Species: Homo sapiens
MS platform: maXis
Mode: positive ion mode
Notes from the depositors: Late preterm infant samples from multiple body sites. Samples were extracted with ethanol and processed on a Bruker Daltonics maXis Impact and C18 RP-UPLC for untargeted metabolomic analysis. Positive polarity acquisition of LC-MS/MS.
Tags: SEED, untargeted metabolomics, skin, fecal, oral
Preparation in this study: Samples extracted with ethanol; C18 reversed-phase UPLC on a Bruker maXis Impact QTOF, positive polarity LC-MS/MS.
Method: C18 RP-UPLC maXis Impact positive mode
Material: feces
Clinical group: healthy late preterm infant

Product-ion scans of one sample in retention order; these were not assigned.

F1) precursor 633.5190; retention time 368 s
149.0573=100.0
337.0995=31.2
281.2419=12.2
150.0604=9.3
299.2529=8.3
319.2177=6.5
263.2317=6.5
338.1008=5.9
334.0924=5.1
245.2220=4.9
105.0320=4.4

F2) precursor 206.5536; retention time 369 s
105.0328=100.0
197.0081=75.0
178.9991=43.3
95.0485=29.0
77.0392=19.4
150.9834=15.7
160.9861=14.5
168.9927=8.8
91.0549=5.1
202.0203=4.8

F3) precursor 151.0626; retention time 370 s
105.0334=100.0
95.0480=30.8
77.0387=24.3
149.0573=16.4
106.0363=15.5
96.0519=3.8

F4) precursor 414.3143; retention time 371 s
414.3134=100.0
95.0850=29.7
133.0621=25.3
109.0995=22.1
211.2000=20.8
149.0573=18.0
111.1157=16.0
193.1917=15.7
123.1145=14.9
144.1014=12.5
105.0312=11.0
81.0696=10.2
137.1310=8.5
215.0170=8.5
107.0834=8.0
93.0672=5.5
119.0842=5.5
355.2383=5.2
85.0297=5.1
197.0079=5.0
267.0489=4.7
149.1308=4.3
283.0199=4.0
145.1002=3.9
412.2389=3.9
238.9993=3.6
285.0566=3.6
123.0788=3.6

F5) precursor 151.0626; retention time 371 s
105.0337=100.0
95.0482=34.5
77.0385=24.4
106.0366=18.5
149.0574=17.7
96.0515=5.7

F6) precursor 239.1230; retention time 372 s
105.0320=100.0
163.0724=24.8
215.0209=10.5
95.0474=7.2
197.0103=6.9
106.0348=6.1
81.0709=4.0
79.0552=3.6

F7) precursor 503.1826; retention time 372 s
149.0572=100.0
105.0323=12.9
150.0604=10.1
282.0780=5.0
193.0829=4.9

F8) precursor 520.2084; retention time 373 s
149.0572=100.0
105.0326=12.4
150.0603=12.2
184.0698=9.6
193.0828=6.8
337.1237=3.8

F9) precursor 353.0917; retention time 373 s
233.0738=100.0
234.0777=11.1
105.0335=10.3
149.0568=10.1
261.2178=8.5
135.1155=7.6
128.1418=7.0
351.2110=6.9
95.0825=6.4
81.0690=6.0
107.0849=5.9
149.1292=5.3
296.2542=5.0
121.0984=4.1
233.0292=4.1
109.0989=3.7
351.3020=3.6
159.1201=3.3
106.0340=3.3
231.0685=3.1
105.0685=3.1
215.0169=3.1
142.1568=3.0

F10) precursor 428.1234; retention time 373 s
271.0681=100.0
105.0329=88.9
263.0403=48.1
215.0202=45.9
149.0579=42.9
285.0602=34.0
163.0248=20.3
197.0083=19.7
245.0307=19.2
181.0348=16.7
178.9986=16.2
425.1481=14.6
267.0490=13.7
241.1864=11.9
133.1012=10.9
150.0612=10.8
315.0723=9.0
272.0682=8.7
106.0361=8.0
426.2843=7.6
145.0148=6.9
223.1757=6.8
131.0835=6.8
289.0572=6.8
135.1160=6.6
257.0720=6.4
95.0839=6.4
349.0503=6.1

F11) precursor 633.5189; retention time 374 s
149.0571=100.0
299.2525=90.0
281.2422=64.4
263.2321=32.4
245.2218=19.0
279.2258=17.4
155.1403=17.1
253.2488=17.0
300.2558=16.4
337.0973=16.1
141.1256=12.7
282.2445=12.4
111.1153=8.6
123.1154=7.7
297.2364=7.5
179.1403=7.4
150.0611=7.4
97.1005=7.2
151.1086=6.3
264.2363=6.3
95.0842=6.1
165.1241=5.9
161.1291=5.8
317.2614=5.8
155.1058=5.7
133.0981=5.6
137.1299=5.2
109.1000=5.1

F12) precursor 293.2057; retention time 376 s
293.2061=100.0
151.1093=22.7
95.0484=14.8
165.1256=6.7
275.1949=5.0
121.0629=4.7
81.0710=4.6
215.0171=4.4
105.0318=3.6
119.0838=3.5
223.1313=3.4
131.0828=3.3
81.0351=3.2
107.0474=3.1
105.0677=2.9
93.0681=2.8
179.1389=2.7
149.0921=2.6
95.0833=2.3
197.0096=2.2
107.0836=2.2
237.1443=2.1
178.9978=2.1
135.1132=2.0
79.0529=2.0
133.0996=2.0
145.1017=1.9
163.1093=1.9

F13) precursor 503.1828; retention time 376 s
149.0572=100.0
163.0722=39.1
105.0316=21.0
501.3237=16.5
150.0600=13.2
345.1978=7.6
501.2751=7.6
193.0809=7.0
441.3301=6.7
149.0234=5.9
99.0433=5.7
319.1505=5.0
282.0779=5.0
285.0580=4.6
164.0776=4.1
334.0943=3.6
442.3313=3.5
95.0852=3.3
475.0967=3.3
170.0792=3.3
143.1044=3.2

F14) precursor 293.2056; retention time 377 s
293.2062=100.0
151.1089=55.7
215.0186=40.8
197.0085=22.2
105.0325=16.9
95.0485=14.2
178.9995=11.0
285.0598=10.3
165.1240=9.0
156.9785=7.1
107.0845=6.8
95.0844=6.7
152.1131=6.6
267.0475=6.4
109.0640=6.2
105.0685=6.1
119.0842=6.1
149.0939=6.1
135.1148=6.0
192.9970=5.8
121.0631=5.7
216.0250=5.3
174.9880=5.1
177.1215=5.0
160.9888=5.0
131.0837=5.0
79.0539=5.0
149.0556=4.7

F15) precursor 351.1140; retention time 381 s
351.1138=100.0
149.0558=14.0
105.0311=11.7
145.0999=8.4
133.0841=7.2
215.0149=7.0
107.0849=6.5
85.1024=6.2
349.1934=5.5
161.1302=4.9
151.1101=4.8
349.2273=4.6
81.0712=4.2
167.1466=4.2
91.0527=4.0
109.1003=3.9
160.9901=3.6
105.0702=3.3
135.1158=3.1
235.1229=3.0
83.0477=3.0

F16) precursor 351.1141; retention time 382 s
351.1145=100.0
149.0575=11.3
91.0533=6.9
89.0596=5.9
105.0313=5.3
101.0203=4.0
93.0695=4.0
195.1197=3.9
164.9931=3.9
133.0834=3.6
119.0468=3.3
349.2270=3.2
85.1018=3.2
121.1005=3.0
215.0160=2.8
349.1922=2.7
83.0519=2.6
143.0855=2.6
105.0670=2.5
109.0655=2.3
149.0933=2.2
81.0704=2.0
119.0866=2.0
109.0981=2.0

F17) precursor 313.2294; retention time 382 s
149.0573=100.0
105.0324=35.4
313.2292=10.8
150.0602=5.4

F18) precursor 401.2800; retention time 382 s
401.2809=100.0
345.1380=3.7
149.0582=1.5
399.3002=0.9
105.0329=0.9
271.0648=0.8
346.1422=0.8
289.0743=0.5
285.0593=0.5
215.0154=0.5

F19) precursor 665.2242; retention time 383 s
351.1143=100.0
337.0989=74.1
352.1177=20.3
338.1024=14.8

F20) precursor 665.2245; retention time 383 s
351.1141=100.0
337.0988=75.3
352.1170=21.9
338.1018=15.4

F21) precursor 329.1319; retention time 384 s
149.0571=100.0
163.0731=57.3
119.0475=39.0
105.0324=34.3
164.0768=5.9
150.0605=5.2
120.0496=3.9

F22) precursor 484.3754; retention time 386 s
133.0838=100.0
401.2986=59.8
177.1095=59.6
419.3065=50.9
429.2940=47.2
89.0585=46.9
447.3031=40.4
467.3507=34.7
280.2578=28.8
85.1022=28.1
465.3110=28.0
149.0558=26.5
125.0918=26.0
95.0855=24.7
334.0952=23.6
161.1298=23.1
327.2014=22.6
105.0325=20.2
291.2339=20.0
201.1646=18.9
95.0507=18.2
87.0418=17.3
107.0826=16.0
171.1088=15.7
262.2470=15.7
420.3087=15.7
135.1156=14.5
481.2819=14.5

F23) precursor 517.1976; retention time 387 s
149.0572=100.0
105.0322=11.8
150.0603=10.4
193.0826=6.0

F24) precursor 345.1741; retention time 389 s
345.1746=100.0
105.0322=53.8
163.0721=53.7
289.1129=47.6
233.0507=14.2
215.0410=7.5
164.0751=7.1
106.0352=5.1
290.1124=3.6
149.0588=3.3
91.0538=3.0
119.0833=2.8
158.9775=2.4
176.9893=1.9
171.1177=1.9
77.0390=1.9

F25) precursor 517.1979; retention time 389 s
149.0572=100.0
105.0324=12.4
150.0605=10.3
193.0818=5.7
113.0581=3.3

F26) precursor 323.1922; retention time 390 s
136.9973=100.0
155.0072=12.9
109.0037=11.3
211.0695=3.3

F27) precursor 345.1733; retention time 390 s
105.0320=100.0
163.0720=86.8
345.1751=81.1
289.1130=48.1
106.0352=12.3
233.0476=11.2
343.2185=10.6
164.0757=9.6
149.0577=7.9
215.0427=5.4
107.0822=5.2
95.0465=5.2
291.0954=4.8
215.0198=4.2
197.0097=3.9
93.0697=3.7
119.0470=3.7

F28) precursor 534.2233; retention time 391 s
149.0570=100.0
531.3545=18.8
532.3588=10.2
150.0596=9.3
105.0324=8.7
193.0818=5.3
113.0573=3.4

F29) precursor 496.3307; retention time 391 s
184.0698=100.0
104.1056=24.4
496.3304=17.8
185.0729=7.0
124.9976=7.0
86.0959=5.4
313.2675=4.6
478.3195=3.7

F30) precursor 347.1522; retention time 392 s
291.0921=100.0
235.0287=87.5
347.1533=62.8
105.0321=36.1
155.0638=31.6
345.1750=31.5
163.0729=14.8
136.0491=11.6
106.0386=10.6
292.0938=10.3
289.1090=9.7
149.0572=7.5
147.1163=7.4
215.0172=7.2
233.0478=7.0
197.0078=7.0
160.9585=6.9
135.1123=6.4
109.0970=5.8
291.0271=5.1

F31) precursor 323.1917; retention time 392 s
156.9874=100.0
138.9763=56.2
136.9976=55.7
98.9831=44.1
110.9821=21.2
155.0075=9.0
213.0477=7.5
109.0025=7.4
223.0718=4.8
195.0760=3.3

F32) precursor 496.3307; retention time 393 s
184.0697=100.0
104.1056=26.3
496.3312=18.1
124.9976=7.4
185.0730=5.7
86.0958=5.5
313.2670=4.7
478.3204=4.0

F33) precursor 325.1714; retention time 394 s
156.9868=100.0
138.9771=54.8
98.9830=49.6
136.9977=32.6
110.9824=14.5
105.0319=6.3
197.0095=5.7
155.0069=5.1
109.0029=4.8
215.0179=4.2
213.0482=4.0
223.0710=3.4
195.0747=3.3

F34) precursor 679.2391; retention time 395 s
337.0981=100.0
365.1290=63.5
338.1018=19.3
366.1327=14.2

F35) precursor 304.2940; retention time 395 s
212.2333=100.0
304.2939=87.1
91.0534=84.3
213.2367=14.4
92.0568=7.4

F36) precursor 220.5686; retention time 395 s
215.0182=100.0
105.0331=77.8
197.0096=63.6
178.9987=39.8
150.9823=17.9
160.9881=15.9
168.9901=12.4
95.0496=11.7
77.0396=11.3
216.0213=7.3
106.0363=6.6
96.0529=4.0
198.0083=4.0

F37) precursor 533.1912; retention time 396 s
503.1288=100.0
362.1214=82.7
105.0321=82.6
163.0724=66.7
504.1321=30.1
521.1378=12.7
215.0183=10.9
363.1243=10.3
399.1047=9.6
164.0756=8.0
505.1338=6.4
106.0353=6.4
197.0085=6.2
359.0746=4.5
522.1423=3.7
178.9986=3.6
531.3561=3.3

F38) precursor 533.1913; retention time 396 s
503.1285=100.0
105.0321=100.0
362.1212=80.0
163.0724=75.0
504.1317=30.5
215.0184=13.5
521.1382=12.0
399.1039=9.9
164.0755=8.9
363.1238=8.3
197.0081=7.8
106.0355=7.6
505.1349=6.8
359.0735=4.9
178.9983=4.1
522.1418=4.1
531.3553=3.9

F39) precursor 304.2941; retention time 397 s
212.2334=100.0
91.0534=98.2
304.2944=91.1
213.2366=14.4
92.0570=7.2

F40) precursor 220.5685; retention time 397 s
215.0179=100.0
197.0078=68.0
105.0335=57.0
178.9978=40.9
150.9808=22.1
160.9879=19.5
95.0483=11.9
77.0382=10.4
216.0213=8.3
117.0012=7.1
168.9895=5.5
198.0130=4.6
133.0993=3.9
153.9917=3.9
201.0020=3.6
106.0362=3.6
147.9800=3.1
200.9836=3.1

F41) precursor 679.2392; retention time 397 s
337.0981=100.0
365.1292=61.5
338.1017=21.1
366.1326=12.8

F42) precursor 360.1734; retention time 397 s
105.0321=100.0
163.0724=88.0
215.0189=12.4
197.0088=9.2
164.0757=7.5
106.0358=6.3
178.9982=4.2

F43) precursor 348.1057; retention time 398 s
105.0323=100.0
215.0191=33.2
149.0577=29.1
197.0085=20.0
163.0726=18.9
106.0352=15.8
178.9984=9.8
165.0756=9.6
164.0753=9.4
160.9879=7.0
282.2749=6.8
124.1090=6.4
136.0508=6.2
95.0852=5.6
264.2620=5.1
107.0836=4.5
166.0799=3.6
93.0699=3.2
233.0281=3.2
285.0598=3.2
145.1015=3.1
241.0324=3.0

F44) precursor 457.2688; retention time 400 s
457.2692=100.0
454.1870=1.4
149.0575=1.3
313.1569=0.9
247.1284=0.9
291.1524=0.8
105.0326=0.6
265.1385=0.6
455.1866=0.6
163.0720=0.5

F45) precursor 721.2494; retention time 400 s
365.1295=100.0
379.1082=43.3
163.0724=31.1
366.1321=20.2
380.1113=8.6
164.0754=3.1

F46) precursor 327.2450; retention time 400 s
327.2440=100.0
105.0326=23.0
91.0528=16.8
149.0572=10.5
105.0682=8.7
123.0765=8.6
156.9861=8.4
215.0174=7.5
95.0833=7.0
163.0714=7.0
178.9998=6.4
135.1101=6.2
133.0993=5.4
161.1296=5.3
137.0978=5.1
79.0574=4.9

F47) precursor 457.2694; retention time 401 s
457.2697=100.0
454.1845=8.1
455.1865=1.7
313.1581=1.0
149.0574=0.7
247.1267=0.6
105.0331=0.6

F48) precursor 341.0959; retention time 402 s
105.0325=100.0
163.0725=92.4
149.0573=23.8
164.0766=5.5
106.0358=4.7

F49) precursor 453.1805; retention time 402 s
453.1802=100.0
155.0676=8.8
163.1307=4.6
331.1445=3.9
145.1192=3.7
295.0674=3.1
157.0840=3.0
317.1945=2.8
89.0590=2.7
173.0774=2.1
105.0327=2.1
156.0709=2.0
217.1016=1.9
111.0441=1.8
149.0563=1.7
369.1530=1.7
255.1534=1.3
313.1592=1.1
311.0395=1.1
95.0846=1.0
190.9487=1.0
101.0953=1.0
387.1645=0.9
172.9404=0.9
215.0203=0.9
146.1214=0.9
451.2858=0.8
154.9303=0.8

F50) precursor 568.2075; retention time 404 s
149.0571=100.0
227.1719=13.3
193.0829=11.0
150.0607=9.0
105.0318=8.7
340.2537=6.7
199.1763=6.4

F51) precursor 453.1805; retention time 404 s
453.1803=100.0
331.1450=17.2
332.1491=3.3
155.0671=3.3
163.0727=3.2
105.0319=3.1
133.0822=1.7
163.1296=1.6
89.0595=1.4
450.2838=1.2
145.1207=1.2
157.0841=1.1
285.0565=1.1
135.1148=1.0
121.0991=1.0
282.1699=0.9
317.1902=0.9
451.2920=0.9
197.0101=0.8
95.0853=0.8
151.1092=0.8
333.1475=0.7
101.0948=0.7
437.3365=0.7
332.1085=0.7
293.2119=0.7
149.1311=0.7
107.0849=0.6
